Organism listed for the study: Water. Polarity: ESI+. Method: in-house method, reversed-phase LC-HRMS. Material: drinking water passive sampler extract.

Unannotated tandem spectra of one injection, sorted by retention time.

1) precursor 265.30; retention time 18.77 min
strong (>30%): 105.069 119.084 131.084 133.098 133.101 143.084 145.097 145.102 155.082 157.099 169.099 171.117 173.093 173.096

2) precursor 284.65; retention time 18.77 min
strong (>30%): 105.068 107.083 119.084 131.082 132.060 132.066 143.082 143.085 145.101 157.097 157.101 160.057 160.060 171.115

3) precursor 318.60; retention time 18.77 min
strong (>30%): 108.043 156.010 162.113
medium (5-30%): 92.049 161.104 161.108 163.114 163.117 224.058 224.066 251.135 251.140 251.144
weak (<5%): 173.056

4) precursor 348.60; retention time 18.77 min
strong (>30%): 119.082 123.077 124.997 125.000 131.082 135.078 145.101 149.093 157.099 159.079 171.115 173.093 185.093 331.150

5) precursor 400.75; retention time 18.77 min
strong (>30%): 135.078 151.071 161.094 163.071 173.093 229.121 229.125 373.157 373.168 377.165 377.190 383.184 385.127 387.191

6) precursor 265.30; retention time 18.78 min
strong (>30%): 91.054 105.065 105.069 119.082 119.085 129.065 131.082 133.099 143.084 145.096 157.097 157.101 171.111 173.095

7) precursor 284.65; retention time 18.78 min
strong (>30%): 105.071 107.083 119.082 129.066 132.066 145.099 157.097 157.102 159.115 159.118 160.058 160.064 171.113 173.095

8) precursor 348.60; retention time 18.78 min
strong (>30%): 107.082 119.087 121.099 123.078 133.101 135.081 145.097 157.099 159.081 159.113 173.098 183.117 187.105 213.126

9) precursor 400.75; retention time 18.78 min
strong (>30%): 107.083 109.064 119.084 123.078 147.079 151.075 199.106 213.128 377.176 381.167 385.157 385.196 387.182 389.163

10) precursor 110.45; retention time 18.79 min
strong (>30%): 55.934 57.934 58.064 59.072 72.936 81.937
medium (5-30%): 51.022 56.941 59.930 62.927 62.929 65.038 77.037 91.055

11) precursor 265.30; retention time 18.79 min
strong (>30%): 105.069 119.084 128.062 129.068 129.071 131.086 142.076 143.082 143.085 145.099 157.097 157.101 159.115 159.118

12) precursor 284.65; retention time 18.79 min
strong (>30%): 105.068 119.081 119.084 131.082 132.065 145.099 157.099 159.080 159.117 160.055 160.058 160.062 171.113 187.109

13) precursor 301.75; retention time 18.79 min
strong (>30%): 105.066 105.069 119.082 131.082 145.099 147.078 157.097 159.113 161.092 169.099 183.114 197.132 241.123 243.135

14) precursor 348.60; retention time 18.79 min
strong (>30%): 107.085 119.082 133.099 145.099 149.094 161.094 173.093 175.108 183.114 185.093 185.097 187.111 213.126 241.123

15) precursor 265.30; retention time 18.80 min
strong (>30%): 105.069 107.085 119.085 129.071 131.084 143.084 143.087 145.097 155.082 157.095 157.101 159.118 171.115 173.091

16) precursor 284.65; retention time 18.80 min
strong (>30%): 105.066 105.069 107.083 119.084 119.088 131.082 132.063 145.101 157.097 157.103 160.058 161.096 173.091 199.112

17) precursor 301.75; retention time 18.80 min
strong (>30%): 105.068 119.084 133.099 135.078 145.101 157.101 159.076 161.096 169.101 183.112 185.095 201.092 211.112 299.159

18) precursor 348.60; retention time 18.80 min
strong (>30%): 105.068 119.084 119.087 125.060 133.099 143.085 145.097 149.094 157.101 171.117 173.095 185.095 187.109 241.121

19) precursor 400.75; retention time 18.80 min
strong (>30%): 107.083 109.064 121.101 145.099 149.095 205.131 211.073 373.160 377.157 385.155 385.163 385.169 387.163 387.180

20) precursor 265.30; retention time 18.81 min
strong (>30%): 105.066 105.071 119.081 119.085 131.082 142.074 143.080 143.084 145.099 147.076 157.095 157.101 161.094 169.099

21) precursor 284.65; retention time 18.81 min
strong (>30%): 105.069 107.085 119.081 119.084 119.087 131.086 132.063 132.069 143.084 145.101 157.099 160.058 171.115 187.109

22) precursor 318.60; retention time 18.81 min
strong (>30%): 105.069 107.085 109.062 131.082 135.076 135.079 145.099 156.010 161.097 162.107 162.113 173.093 185.095 251.140

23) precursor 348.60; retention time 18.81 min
strong (>30%): 107.085 119.084 123.080 135.081 157.099 159.078 161.094 171.115 173.091 173.095 175.073 199.108 229.123 255.138

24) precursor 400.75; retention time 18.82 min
strong (>30%): 123.078 133.099 135.079 145.099 173.095 211.071 211.077 241.119 380.135 380.140 381.162 385.177 387.160 389.155

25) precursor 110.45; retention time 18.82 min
strong (>30%): 55.934 57.934 58.064 72.936 81.937
medium (5-30%): 56.941 59.072 59.930 62.929 65.037 77.037 79.052 80.048 91.054

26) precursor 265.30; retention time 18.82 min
strong (>30%): 105.069 119.081 119.085 131.082 131.086 133.098 143.084 145.101 147.079 157.099 159.081 171.117 173.095 187.109

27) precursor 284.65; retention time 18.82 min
strong (>30%): 105.068 105.072 119.084 129.070 132.065 133.101 135.076 145.101 157.097 157.101 159.081 159.117 160.055 160.060

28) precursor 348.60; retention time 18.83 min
strong (>30%): 105.068 119.081 119.084 131.084 135.076 145.101 157.101 161.092 169.099 173.096 175.110 185.093 201.130 209.132

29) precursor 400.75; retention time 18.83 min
strong (>30%): 109.062 119.085 123.078 135.079 149.093 177.092 189.089 211.071 237.122 373.168 373.173 375.177 387.185 389.155

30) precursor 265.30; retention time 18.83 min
strong (>30%): 105.069 119.084 131.082 133.099 143.084 145.097 145.101 155.084 157.097 157.101 159.115 161.094 171.117 183.116

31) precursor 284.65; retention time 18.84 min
strong (>30%): 105.068 119.084 132.062 132.065 143.084 145.099 157.096 157.101 159.076 159.081 160.057 173.097 179.086 185.093

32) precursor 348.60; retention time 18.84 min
strong (>30%): 109.063 119.084 121.065 131.084 135.079 143.085 145.097 145.101 157.099 157.103 159.078 173.095 175.110 187.111

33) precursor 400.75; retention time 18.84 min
strong (>30%): 107.085 135.079 161.097 173.097 177.090 211.073 373.168 375.142 377.176 383.146 383.179 385.166 389.155 391.146

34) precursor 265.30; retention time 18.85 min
strong (>30%): 105.068 119.084 119.087 131.082 133.101 143.080 143.084 145.101 147.078 157.099 159.080 169.101 171.115 173.095

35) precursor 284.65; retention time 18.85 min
strong (>30%): 105.066 105.069 119.084 131.084 132.065 133.098 145.099 145.103 157.096 157.099 157.103 160.059 171.115 173.095

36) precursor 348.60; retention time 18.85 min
strong (>30%): 105.068 107.083 109.063 119.084 123.077 135.076 145.099 157.097 159.080 161.092 161.096 173.093 173.097 199.110

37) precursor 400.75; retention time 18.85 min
strong (>30%): 107.083 109.063 119.084 135.078 147.079 161.094 171.115 173.093 175.110 211.073 241.117 385.160 385.163 389.196

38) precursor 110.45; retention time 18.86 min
strong (>30%): 55.934 58.064 72.937 81.937
medium (5-30%): 51.022 56.941 57.934 59.072 59.929 62.929 77.038 79.053 80.048 91.054

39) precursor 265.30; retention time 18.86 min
strong (>30%): 105.068 107.083 119.081 131.082 133.099 143.084 145.099 147.079 155.085 157.101 169.097 171.115 171.118 175.110

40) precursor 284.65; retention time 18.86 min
strong (>30%): 105.068 119.082 119.087 132.065 143.085 145.099 147.079 149.094 157.097 157.101 159.078 159.108 160.060 161.096

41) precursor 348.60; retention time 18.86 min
strong (>30%): 107.083 109.062 119.084 121.064 123.077 135.078 145.097 157.097 161.092 173.095 185.097 225.124 241.124 345.168

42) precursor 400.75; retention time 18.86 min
strong (>30%): 109.064 123.077 133.099 149.095 161.094 175.110 187.108 189.095 213.124 375.148 377.163 383.193 387.174 389.163

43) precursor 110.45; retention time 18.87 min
strong (>30%): 55.934 57.934 58.064 59.073 72.936 81.937
medium (5-30%): 51.022 56.941 59.930 62.928 65.038 71.927 77.036 91.052

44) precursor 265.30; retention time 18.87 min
strong (>30%): 105.066 105.071 107.082 107.085 119.081 119.084 131.082 131.087 133.099 143.082 145.099 157.099 161.094 173.095

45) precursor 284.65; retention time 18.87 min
strong (>30%): 105.068 107.083 119.082 132.065 143.080 143.084 145.101 147.079 157.099 160.055 160.058 161.097 173.095 185.095

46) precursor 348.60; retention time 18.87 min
strong (>30%): 105.066 105.069 119.084 123.079 135.078 143.084 145.099 149.097 161.092 171.117 173.093 187.109 199.108 213.124

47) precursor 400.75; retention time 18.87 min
strong (>30%): 123.080 135.078 135.081 137.094 145.097 149.094 189.093 189.097 199.108 241.121 373.168 375.167 385.160 387.180

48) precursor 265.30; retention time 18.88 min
strong (>30%): 105.068 105.072 119.084 121.062 129.068 131.082 133.099 143.084 145.097 147.081 156.091 157.097 169.099 173.097

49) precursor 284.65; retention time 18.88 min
strong (>30%): 105.068 119.085 121.099 132.063 133.099 135.081 145.101 157.099 159.076 159.117 160.057 160.062 171.117 201.126

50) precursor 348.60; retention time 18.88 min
strong (>30%): 105.069 107.085 119.082 123.080 149.095 157.101 159.076 161.096 171.117 187.109 203.104 213.126 253.120 331.155

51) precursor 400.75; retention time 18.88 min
strong (>30%): 119.084 135.079 163.072 173.093 173.097 188.092 189.093 189.097 189.100 213.030 373.198 377.171 385.171 387.174

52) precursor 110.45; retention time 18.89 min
strong (>30%): 55.934 58.064 72.936 81.937
medium (5-30%): 55.053 56.941 57.933 59.073 59.930 62.928 65.038 77.037 79.053 91.052

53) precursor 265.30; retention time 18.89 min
strong (>30%): 105.066 105.069 107.083 119.081 119.084 119.087 129.068 131.084 143.084 145.101 157.097 157.103 159.115 169.101

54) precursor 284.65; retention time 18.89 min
strong (>30%): 105.068 119.082 119.085 132.065 133.099 135.081 143.085 145.103 157.099 160.058 160.064 173.097 227.117 227.122

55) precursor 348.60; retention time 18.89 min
strong (>30%): 119.084 123.080 135.078 143.084 157.099 159.080 159.113 161.096 173.093 185.093 187.111 189.091 199.110 345.173

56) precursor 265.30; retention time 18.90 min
strong (>30%): 105.066 105.069 117.069 119.085 129.067 131.081 131.084 141.069 143.084 145.099 157.097 157.101 159.080 173.095

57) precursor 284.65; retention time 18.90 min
strong (>30%): 105.066 119.082 121.064 131.086 132.063 143.084 145.097 145.101 147.078 160.058 171.115 173.132 227.115 227.119

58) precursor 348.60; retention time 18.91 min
strong (>30%): 105.066 109.064 119.082 121.098 123.078 135.078 143.084 157.101 159.078 159.113 173.091 175.112 209.132 229.121

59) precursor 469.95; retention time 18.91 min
strong (>30%): 278.018 278.023
medium (5-30%): 184.093 439.179 443.199 443.205 445.160 445.187 453.182 455.207 457.216 459.197 463.192 467.192

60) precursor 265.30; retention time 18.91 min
strong (>30%): 105.069 119.082 119.085 131.084 143.084 143.087 145.097 155.082 157.095 157.099 157.103 159.115 173.095 189.123

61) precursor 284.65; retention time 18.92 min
strong (>30%): 105.069 119.085 131.086 132.063 132.068 143.084 157.095 157.099 157.103 159.113 159.117 160.058 227.115 227.119

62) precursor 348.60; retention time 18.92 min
strong (>30%): 107.083 119.084 123.080 131.086 135.076 135.079 143.082 145.097 157.099 161.092 173.095 173.098 175.110 215.106

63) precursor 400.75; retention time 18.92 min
strong (>30%): 188.092 213.032
medium (5-30%): 106.027 162.113 189.095
weak (<5%): 107.085 123.080 135.078 145.087 157.097 162.109 214.037 373.168 375.172

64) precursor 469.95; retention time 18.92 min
strong (>30%): 278.018
medium (5-30%): 184.093 234.028 279.021 437.190 439.126 439.168 445.196 447.192 453.182 457.177 459.191 459.197 459.203

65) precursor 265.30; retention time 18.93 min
strong (>30%): 105.068 119.085 129.070 131.084 133.099 142.076 143.082 145.097 147.079 155.084 157.101 159.115 173.091 173.095

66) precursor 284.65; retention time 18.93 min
strong (>30%): 105.069 107.082 119.082 119.085 132.065 133.098 145.099 157.097 157.101 159.113 160.060 161.094 173.095 187.111

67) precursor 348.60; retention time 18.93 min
strong (>30%): 109.063 119.084 135.081 143.085 145.097 145.101 147.078 161.094 173.095 175.112 187.109 188.092 199.110 211.108

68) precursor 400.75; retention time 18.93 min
strong (>30%): 188.092 213.032
medium (5-30%): 106.027 189.095 189.098
weak (<5%): 145.087 162.109 162.115 214.033 214.037

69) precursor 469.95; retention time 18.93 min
strong (>30%): 278.020
medium (5-30%): 184.093 185.097 234.028 234.033 252.042 279.023 279.028 439.118 439.127 439.133 443.199 447.192 451.212

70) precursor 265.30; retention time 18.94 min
strong (>30%): 105.069 119.081 119.084 129.070 131.082 133.096 133.101 135.079 143.084 145.099 145.103 157.101 159.115 173.093

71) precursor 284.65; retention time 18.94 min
strong (>30%): 105.068 109.064 119.082 131.084 132.063 135.078 143.084 145.099 157.099 159.117 160.059 173.093 187.109 199.108

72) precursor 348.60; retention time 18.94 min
strong (>30%): 107.082 119.084 121.099 135.079 145.101 159.113 171.115 173.095 188.090 188.094 203.104 211.108 229.121 345.170

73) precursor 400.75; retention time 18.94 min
strong (>30%): 188.094
medium (5-30%): 106.027 189.097 213.034
weak (<5%): 145.086 162.113

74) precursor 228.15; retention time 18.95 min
strong (>30%): 91.051 91.054 105.066 105.069 107.083 117.069 119.082 129.068 131.084 135.078 145.097 145.101 157.099 205.158

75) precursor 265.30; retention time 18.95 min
strong (>30%): 105.069 119.082 119.085 129.067 131.082 131.086 141.069 143.082 143.085 145.101 155.084 157.103 159.115 173.091

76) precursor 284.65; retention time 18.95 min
strong (>30%): 105.068 119.085 131.082 132.062 132.066 133.101 135.079 143.084 145.099 157.101 160.059 160.062 161.096 173.095

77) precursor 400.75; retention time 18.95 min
strong (>30%): 188.094
medium (5-30%): 106.027 189.097 213.032
weak (<5%): 145.089 162.111 214.037

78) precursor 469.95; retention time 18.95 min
strong (>30%): 278.020
medium (5-30%): 184.095 234.030 252.040 252.046 279.019 279.028 280.021 293.990 439.127 439.135
weak (<5%): 279.014 459.200 463.207

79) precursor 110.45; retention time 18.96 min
strong (>30%): 55.934 57.934 58.064 72.936 81.937
medium (5-30%): 56.941 56.943 59.071 59.929 62.928 65.038 77.037 79.053 91.054

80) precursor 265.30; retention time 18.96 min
strong (>30%): 105.068 119.082 119.085 125.105 125.108 131.084 133.098 143.084 145.097 157.099 159.115 169.099 171.115 173.098

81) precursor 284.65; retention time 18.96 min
strong (>30%): 105.068 119.084 119.087 131.084 132.065 135.079 143.084 145.101 147.078 147.081 157.099 159.117 160.055 160.060

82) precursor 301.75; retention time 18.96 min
strong (>30%): 105.066 105.069 119.082 123.080 131.082 133.101 143.082 143.085 145.099 147.079 157.099 171.113 173.095 265.116

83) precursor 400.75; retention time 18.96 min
strong (>30%): 188.092
medium (5-30%): 106.027 189.093 213.032
weak (<5%): 145.087 162.111

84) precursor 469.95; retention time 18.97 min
strong (>30%): 278.020
medium (5-30%): 184.091 184.097 234.026 234.030 252.037 252.042 252.046 279.019 279.026 439.127
weak (<5%): 441.191 445.146 463.192

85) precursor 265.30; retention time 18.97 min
strong (>30%): 105.068 119.084 125.107 133.101 143.080 143.084 145.099 147.079 157.099 169.099 171.113 171.117 173.093 199.110

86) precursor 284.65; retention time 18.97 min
strong (>30%): 105.068 105.071 119.084 131.086 132.063 143.082 145.097 145.101 159.078 159.117 160.058 160.062 161.094 187.113

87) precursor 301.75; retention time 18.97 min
strong (>30%): 119.084 121.064 131.082 131.086 133.104 135.078 145.099 157.097 159.113 171.113 171.117 173.095 265.116 265.121

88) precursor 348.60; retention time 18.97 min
strong (>30%): 119.084 131.084 135.078 143.084 145.099 157.099 161.094 163.076 173.093 183.114 187.108 188.092 189.089 241.119

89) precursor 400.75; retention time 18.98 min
strong (>30%): 188.092
medium (5-30%): 106.028 189.098 213.032
weak (<5%): 145.087 162.111 162.117 189.095 214.033

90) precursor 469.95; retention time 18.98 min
strong (>30%): 278.020
medium (5-30%): 184.093 234.033 252.037 252.042 252.046 279.023 439.121 439.127 439.141 443.163 445.190 447.189 461.215

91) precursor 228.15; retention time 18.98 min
strong (>30%): 55.053 91.054 93.067 105.069 117.069 119.084 119.087 129.067 131.084 142.076 143.084 145.097 145.101 157.099
